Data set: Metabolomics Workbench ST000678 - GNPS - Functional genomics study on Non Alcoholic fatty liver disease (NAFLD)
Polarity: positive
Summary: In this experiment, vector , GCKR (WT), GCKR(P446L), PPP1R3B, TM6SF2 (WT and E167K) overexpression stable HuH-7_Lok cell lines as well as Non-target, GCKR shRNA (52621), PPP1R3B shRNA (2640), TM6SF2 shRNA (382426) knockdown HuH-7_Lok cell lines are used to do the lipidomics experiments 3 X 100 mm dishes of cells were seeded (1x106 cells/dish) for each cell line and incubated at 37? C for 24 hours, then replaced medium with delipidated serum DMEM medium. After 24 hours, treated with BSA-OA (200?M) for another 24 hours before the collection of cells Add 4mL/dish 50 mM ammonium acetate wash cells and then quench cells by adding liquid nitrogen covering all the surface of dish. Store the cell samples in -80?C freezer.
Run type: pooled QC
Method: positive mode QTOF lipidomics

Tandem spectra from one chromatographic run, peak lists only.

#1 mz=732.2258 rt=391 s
|| Product m/z || Int. ||
|| 184.073 || 100 ||
|| 185.076 || 14 ||

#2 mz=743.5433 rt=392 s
|| Product m/z || Int. ||
|| 184.073 || 100 ||
|| 185.076 || 19 ||
|| 601.518 || 5 ||
|| 602.523 || 59 ||
|| 741.204 || 5 ||

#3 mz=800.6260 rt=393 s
|| Product m/z || Int. ||
|| 184.072 || 47 ||
|| 185.078 || 8 ||
|| 742.570 || 100 ||
|| 790.565 || 4 ||

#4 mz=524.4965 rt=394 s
|| Product m/z || Int. ||
|| 236.236 || 40 ||
|| 250.253 || 25 ||
|| 270.286 || 4 ||
|| 488.484 || 13 ||
|| 506.490 || 100 ||

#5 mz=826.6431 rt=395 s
|| Product m/z || Int. ||
|| 184.074 || 17 ||
|| 768.588 || 100 ||
|| 826.632 || 55 ||

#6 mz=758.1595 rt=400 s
|| Product m/z || Int. ||
|| 184.073 || 100 ||
|| 185.075 || 6 ||

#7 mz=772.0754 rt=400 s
|| Product m/z || Int. ||
|| 184.072 || 100 ||
|| 185.076 || 13 ||
|| 723.492 || 5 ||
|| 724.489 || 4 ||
|| 760.587 || 31 ||
|| 761.588 || 31 ||
|| 772.077 || 11 ||

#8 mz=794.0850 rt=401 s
|| Product m/z || Int. ||
|| 184.073 || 100 ||

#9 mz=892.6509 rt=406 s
|| Product m/z || Int. ||
|| 184.069 || 16 ||
|| 506.361 || 12 ||
|| 526.319 || 15 ||
|| 526.347 || 3 ||
|| 568.560 || 14 ||
|| 627.523 || 11 ||
|| 751.521 || 4 ||
|| 810.568 || 5 ||
|| 810.609 || 15 ||
|| 832.566 || 3 ||
|| 834.578 || 19 ||
|| 834.607 || 58 ||
|| 834.639 || 5 ||
|| 874.642 || 13 ||
|| 874.666 || 14 ||
|| 892.646 || 100 ||

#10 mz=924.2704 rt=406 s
|| Product m/z || Int. ||
|| 221.083 || 1 ||
|| 223.064 || 2 ||
|| 266.999 || 3 ||
|| 281.052 || 6 ||
|| 297.083 || 2 ||
|| 341.017 || 9 ||
|| 355.070 || 28 ||
|| 371.102 || 26 ||
|| 415.037 || 2 ||
|| 429.088 || 23 ||
|| 445.120 || 16 ||
|| 503.107 || 3 ||
|| 519.137 || 3 ||
|| 651.144 || 1 ||
|| 889.232 || 17 ||
|| 924.269 || 100 ||

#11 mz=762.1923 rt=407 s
|| Product m/z || Int. ||
|| 184.073 || 43 ||
|| 185.074 || 8 ||
|| 223.065 || 3 ||
|| 266.997 || 3 ||
|| 281.048 || 7 ||
|| 343.017 || 2 ||
|| 355.071 || 19 ||
|| 356.072 || 8 ||
|| 357.070 || 17 ||
|| 371.102 || 20 ||
|| 372.101 || 11 ||
|| 373.097 || 21 ||
|| 378.274 || 3 ||
|| 385.266 || 2 ||
|| 429.079 || 3 ||
|| 431.084 || 5 ||
|| 447.113 || 4 ||
|| 762.201 || 100 ||

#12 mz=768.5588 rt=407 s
|| Product m/z || Int. ||
|| 184.073 || 38 ||
|| 579.534 || 6 ||
|| 627.532 || 100 ||

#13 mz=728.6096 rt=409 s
|| Product m/z || Int. ||
|| 236.239 || 6 ||
|| 264.268 || 14 ||
|| 337.270 || 19 ||
|| 338.281 || 20 ||
|| 339.279 || 14 ||
|| 390.270 || 5 ||
|| 391.281 || 11 ||
|| 392.282 || 9 ||
|| 462.287 || 5 ||
|| 530.514 || 6 ||
|| 532.548 || 5 ||
|| 548.538 || 42 ||
|| 566.558 || 7 ||
|| 587.542 || 100 ||
|| 710.593 || 90 ||

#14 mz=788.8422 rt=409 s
|| Product m/z || Int. ||
|| 125.000 || 7 ||
|| 184.073 || 100 ||
|| 185.076 || 55 ||
|| 186.078 || 28 ||
|| 786.089 || 13 ||

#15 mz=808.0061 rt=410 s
|| Product m/z || Int. ||
|| 184.072 || 58 ||
|| 185.074 || 7 ||
|| 603.542 || 11 ||
|| 625.513 || 45 ||
|| 749.506 || 84 ||
|| 786.601 || 70 ||
|| 787.601 || 100 ||
|| 788.601 || 39 ||

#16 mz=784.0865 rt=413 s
|| Product m/z || Int. ||
|| 184.073 || 100 ||
|| 185.077 || 9 ||
|| 784.095 || 6 ||

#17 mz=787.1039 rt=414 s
|| Product m/z || Int. ||
|| 184.073 || 100 ||
|| 185.076 || 7 ||

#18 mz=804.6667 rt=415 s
|| Product m/z || Int. ||
|| 184.073 || 21 ||
|| 746.602 || 100 ||
|| 804.661 || 98 ||

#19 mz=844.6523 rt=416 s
|| Product m/z || Int. ||
|| 184.072 || 11 ||
|| 786.599 || 100 ||
|| 844.642 || 40 ||

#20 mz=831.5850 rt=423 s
|| Product m/z || Int. ||
|| 184.074 || 18 ||
|| 772.550 || 6 ||
|| 772.602 || 6 ||
|| 773.623 || 100 ||

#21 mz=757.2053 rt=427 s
|| Product m/z || Int. ||
|| 184.075 || 100 ||
|| 185.087 || 11 ||
|| 264.262 || 100 ||
|| 616.551 || 81 ||

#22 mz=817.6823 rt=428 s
|| Product m/z || Int. ||
|| 184.072 || 29 ||
|| 759.630 || 54 ||
|| 817.678 || 100 ||

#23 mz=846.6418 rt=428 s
|| Product m/z || Int. ||
|| 184.073 || 13 ||
|| 788.619 || 100 ||
|| 846.651 || 51 ||

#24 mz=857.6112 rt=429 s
|| Product m/z || Int. ||
|| 184.076 || 10 ||
|| 186.084 || 2 ||
|| 528.335 || 2 ||
|| 604.526 || 2 ||
|| 673.521 || 2 ||
|| 738.539 || 2 ||
|| 770.587 || 5 ||
|| 772.621 || 3 ||
|| 798.571 || 2 ||
|| 798.616 || 3 ||
|| 798.665 || 5 ||
|| 799.639 || 34 ||
|| 857.610 || 100 ||

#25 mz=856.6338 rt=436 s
|| Product m/z || Int. ||
|| 184.072 || 10 ||
|| 798.633 || 15 ||
|| 856.644 || 100 ||

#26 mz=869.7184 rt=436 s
|| Product m/z || Int. ||
|| 184.074 || 13 ||
|| 811.670 || 100 ||
|| 869.725 || 17 ||

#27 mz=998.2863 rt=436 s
|| Product m/z || Int. ||
|| 221.085 || 1 ||
|| 223.063 || 1 ||
|| 266.999 || 2 ||
|| 281.052 || 6 ||
|| 297.081 || 1 ||
|| 341.019 || 7 ||
|| 355.072 || 19 ||
|| 371.102 || 20 ||
|| 415.039 || 1 ||
|| 429.090 || 15 ||
|| 445.121 || 13 ||
|| 503.106 || 8 ||
|| 519.139 || 3 ||
|| 947.217 || 1 ||
|| 963.253 || 14 ||
|| 998.291 || 100 ||

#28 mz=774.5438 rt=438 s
|| Product m/z || Int. ||
|| 184.072 || 100 ||
|| 185.076 || 13 ||
|| 633.522 || 5 ||
|| 731.496 || 17 ||
|| 774.536 || 94 ||

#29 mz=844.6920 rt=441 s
|| Product m/z || Int. ||
|| 184.073 || 22 ||
|| 639.565 || 6 ||
|| 646.611 || 10 ||
|| 661.556 || 17 ||
|| 664.624 || 13 ||
|| 682.635 || 32 ||
|| 741.471 || 7 ||
|| 784.519 || 31 ||
|| 785.545 || 89 ||
|| 786.604 || 100 ||
|| 786.649 || 39 ||
|| 788.614 || 5 ||

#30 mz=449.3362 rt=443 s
|| Product m/z || Int. ||
|| 59.062 || 54 ||
|| 250.259 || 2 ||
|| 419.302 || 4 ||
|| 419.319 || 12 ||
|| 419.810 || 4 ||
|| 449.337 || 100 ||

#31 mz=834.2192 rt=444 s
|| Product m/z || Int. ||
|| 223.064 || 3 ||
|| 266.997 || 4 ||
|| 281.052 || 6 ||
|| 297.083 || 2 ||
|| 341.020 || 6 ||
|| 355.070 || 23 ||
|| 371.101 || 26 ||
|| 429.089 || 9 ||
|| 445.121 || 10 ||
|| 447.096 || 1 ||
|| 651.586 || 2 ||
|| 775.583 || 3 ||
|| 834.218 || 100 ||

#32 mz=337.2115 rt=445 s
|| Product m/z || Int. ||
|| 59.063 || 100 ||
|| 279.096 || 4 ||
|| 337.213 || 74 ||

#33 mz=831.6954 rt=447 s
|| Product m/z || Int. ||
|| 184.073 || 23 ||
|| 773.647 || 34 ||
|| 831.694 || 100 ||

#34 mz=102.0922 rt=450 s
|| Product m/z || Int. ||
|| 60.047 || 100 ||
|| 60.083 || 61 ||
|| 102.092 || 79 ||

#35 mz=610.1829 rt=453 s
|| Product m/z || Int. ||
|| 147.065 || 2 ||
|| 221.084 || 10 ||
|| 266.999 || 10 ||
|| 281.051 || 10 ||
|| 311.258 || 5 ||
|| 313.273 || 10 ||
|| 337.272 || 8 ||
|| 339.290 || 7 ||
|| 355.071 || 51 ||
|| 400.986 || 6 ||
|| 415.038 || 4 ||
|| 489.061 || 2 ||
|| 575.504 || 24 ||
|| 577.124 || 2 ||
|| 610.184 || 100 ||

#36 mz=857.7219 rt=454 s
|| Product m/z || Int. ||
|| 184.072 || 16 ||
|| 799.668 || 100 ||
|| 857.719 || 36 ||

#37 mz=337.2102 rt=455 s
|| Product m/z || Int. ||
|| 58.888 || 5 ||
|| 59.064 || 100 ||
|| 67.055 || 4 ||
|| 95.089 || 10 ||
|| 236.131 || 8 ||
|| 337.214 || 73 ||

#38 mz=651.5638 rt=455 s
|| Product m/z || Int. ||
|| 59.061 || 7 ||
|| 59.068 || 4 ||
|| 379.292 || 7 ||
|| 633.600 || 17 ||
|| 651.568 || 100 ||

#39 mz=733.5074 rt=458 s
|| Product m/z || Int. ||
|| 71.062 || 32 ||
|| 340.280 || 12 ||
|| 340.292 || 12 ||
|| 341.287 || 12 ||
|| 392.285 || 4 ||
|| 590.575 || 15 ||
|| 592.572 || 76 ||
|| 715.551 || 6 ||
|| 733.507 || 100 ||

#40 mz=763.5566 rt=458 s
|| Product m/z || Int. ||
|| 100.114 || 2 ||
|| 101.107 || 33 ||
|| 184.071 || 10 ||
|| 185.071 || 2 ||
|| 664.446 || 6 ||
|| 763.559 || 100 ||

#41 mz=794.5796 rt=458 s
|| Product m/z || Int. ||
|| 132.111 || 7 ||
|| 132.138 || 93 ||
|| 184.072 || 51 ||
|| 611.630 || 39 ||
|| 735.583 || 48 ||
|| 735.613 || 100 ||

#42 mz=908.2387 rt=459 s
|| Product m/z || Int. ||
|| 184.073 || 8 ||
|| 355.069 || 8 ||
|| 371.105 || 6 ||
|| 849.638 || 4 ||
|| 850.663 || 100 ||
|| 908.230 || 14 ||

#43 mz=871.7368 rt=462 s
|| Product m/z || Int. ||
|| 184.073 || 14 ||
|| 813.683 || 100 ||
|| 871.735 || 14 ||

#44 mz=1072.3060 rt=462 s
|| Product m/z || Int. ||
|| 221.084 || 1 ||
|| 223.064 || 1 ||
|| 266.997 || 2 ||
|| 281.051 || 5 ||
|| 297.082 || 1 ||
|| 341.018 || 5 ||
|| 355.070 || 17 ||
|| 371.102 || 16 ||
|| 415.038 || 1 ||
|| 429.089 || 12 ||
|| 445.120 || 11 ||
|| 503.105 || 6 ||
|| 519.138 || 2 ||
|| 577.128 || 2 ||
|| 815.208 || 1 ||
|| 1037.269 || 13 ||
|| 1072.308 || 100 ||

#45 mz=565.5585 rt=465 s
|| Product m/z || Int. ||
|| 225.173 || 10 ||
|| 281.285 || 9 ||
|| 281.300 || 26 ||
|| 282.281 || 83 ||
|| 299.303 || 14 ||
|| 309.328 || 18 ||
|| 310.309 || 100 ||
|| 327.325 || 13 ||
|| 327.343 || 5 ||
|| 547.526 || 25 ||
|| 547.573 || 20 ||

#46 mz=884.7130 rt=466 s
|| Product m/z || Int. ||
|| 184.073 || 9 ||
|| 824.672 || 6 ||
|| 826.666 || 100 ||
|| 884.708 || 25 ||

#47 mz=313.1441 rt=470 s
|| Product m/z || Int. ||
|| 91.055 || 69 ||
|| 149.022 || 100 ||
|| 205.085 || 36 ||
|| 257.250 || 6 ||
|| 296.200 || 4 ||
|| 313.144 || 46 ||

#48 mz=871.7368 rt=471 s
|| Product m/z || Int. ||
|| 184.072 || 12 ||
|| 813.682 || 100 ||
|| 871.725 || 32 ||

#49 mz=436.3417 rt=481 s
|| Product m/z || Int. ||
|| 113.132 || 2 ||
|| 149.022 || 30 ||
|| 167.038 || 15 ||
|| 217.052 || 3 ||
|| 261.138 || 6 ||
|| 279.157 || 5 ||
|| 353.217 || 6 ||
|| 377.117 || 6 ||
|| 391.282 || 41 ||
|| 391.300 || 10 ||
|| 395.098 || 4 ||
|| 419.316 || 4 ||
|| 436.346 || 100 ||

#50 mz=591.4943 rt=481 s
|| Product m/z || Int. ||
|| 139.077 || 1 ||
|| 223.131 || 6 ||
|| 257.231 || 1 ||
|| 369.353 || 23 ||
|| 429.378 || 4 ||
|| 445.372 || 6 ||
|| 573.556 || 2 ||
|| 573.574 || 2 ||
|| 591.491 || 100 ||

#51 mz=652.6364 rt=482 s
|| Product m/z || Int. ||
|| 59.064 || 6 ||
|| 263.240 || 7 ||
|| 337.283 || 5 ||
|| 355.283 || 53 ||
|| 379.281 || 28 ||
|| 381.299 || 6 ||
|| 407.304 || 5 ||
|| 435.346 || 12 ||
|| 463.375 || 8 ||
|| 491.409 || 5 ||
|| 519.455 || 5 ||
|| 547.476 || 16 ||
|| 575.523 || 5 ||
|| 603.566 || 7 ||
|| 617.536 || 6 ||
|| 617.559 || 10 ||
|| 634.623 || 8 ||
|| 652.630 || 100 ||

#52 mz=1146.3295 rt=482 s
|| Product m/z || Int. ||
|| 221.084 || 2 ||
|| 266.998 || 3 ||
|| 281.051 || 7 ||
|| 297.080 || 1 ||
|| 341.017 || 7 ||
|| 355.070 || 22 ||
|| 371.101 || 22 ||
|| 415.036 || 2 ||
|| 429.088 || 20 ||
|| 445.120 || 17 ||
|| 503.106 || 8 ||
|| 519.138 || 4 ||
|| 577.126 || 2 ||
|| 651.142 || 1 ||
|| 889.232 || 1 ||
|| 1095.252 || 2 ||
|| 1111.288 || 23 ||
|| 1146.325 || 100 ||

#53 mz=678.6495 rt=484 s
|| Product m/z || Int. ||
|| 59.064 || 6 ||
|| 177.116 || 2 ||
|| 291.228 || 1 ||
|| 379.277 || 6 ||
|| 381.304 || 6 ||
|| 580.517 || 1 ||
|| 580.535 || 4 ||
|| 601.526 || 4 ||
|| 602.576 || 2 ||
|| 602.604 || 1 ||
|| 643.624 || 2 ||
|| 643.636 || 2 ||
|| 661.438 || 4 ||
|| 661.462 || 2 ||
|| 661.487 || 1 ||
|| 661.554 || 2 ||
|| 661.602 || 4 ||
|| 678.647 || 100 ||

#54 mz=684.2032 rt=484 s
|| Product m/z || Int. ||
|| 147.066 || 2 ||
|| 207.032 || 5 ||
|| 221.084 || 9 ||
|| 266.999 || 4 ||
|| 281.051 || 6 ||
|| 295.103 || 2 ||
|| 341.019 || 28 ||
|| 355.071 || 20 ||
|| 400.984 || 4 ||
|| 429.089 || 48 ||
|| 684.202 || 100 ||

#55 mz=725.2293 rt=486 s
|| Product m/z || Int. ||
|| 59.063 || 12 ||
|| 641.459 || 2 ||
|| 643.525 || 13 ||
|| 665.443 || 6 ||
|| 722.890 || 2 ||
|| 725.223 || 100 ||

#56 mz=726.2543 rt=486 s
|| Product m/z || Int. ||
|| 59.063 || 100 ||
|| 644.525 || 34 ||
|| 685.411 || 31 ||
|| 685.447 || 94 ||

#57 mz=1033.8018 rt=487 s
|| Product m/z || Int. ||
|| 413.259 || 28 ||
|| 413.275 || 9 ||
|| 642.593 || 5 ||
|| 643.526 || 100 ||
|| 1033.793 || 61 ||

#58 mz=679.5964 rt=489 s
|| Product m/z || Int. ||
|| 59.064 || 8 ||
|| 59.076 || 2 ||
|| 369.363 || 1 ||
|| 379.286 || 3 ||
|| 380.293 || 4 ||
|| 381.299 || 2 ||
|| 382.287 || 3 ||
|| 382.315 || 3 ||
|| 384.316 || 4 ||
|| 408.329 || 2 ||
|| 462.359 || 3 ||
|| 602.513 || 3 ||
|| 662.445 || 4 ||
|| 662.471 || 1 ||
|| 662.491 || 2 ||
|| 679.590 || 100 ||

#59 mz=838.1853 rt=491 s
|| Product m/z || Int. ||
|| 654.614 || 80 ||
|| 655.619 || 35 ||
|| 778.608 || 100 ||
|| 779.613 || 78 ||
|| 838.180 || 18 ||

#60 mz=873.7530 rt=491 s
|| Product m/z || Int. ||
|| 184.073 || 16 ||
|| 815.700 || 100 ||
|| 873.752 || 27 ||
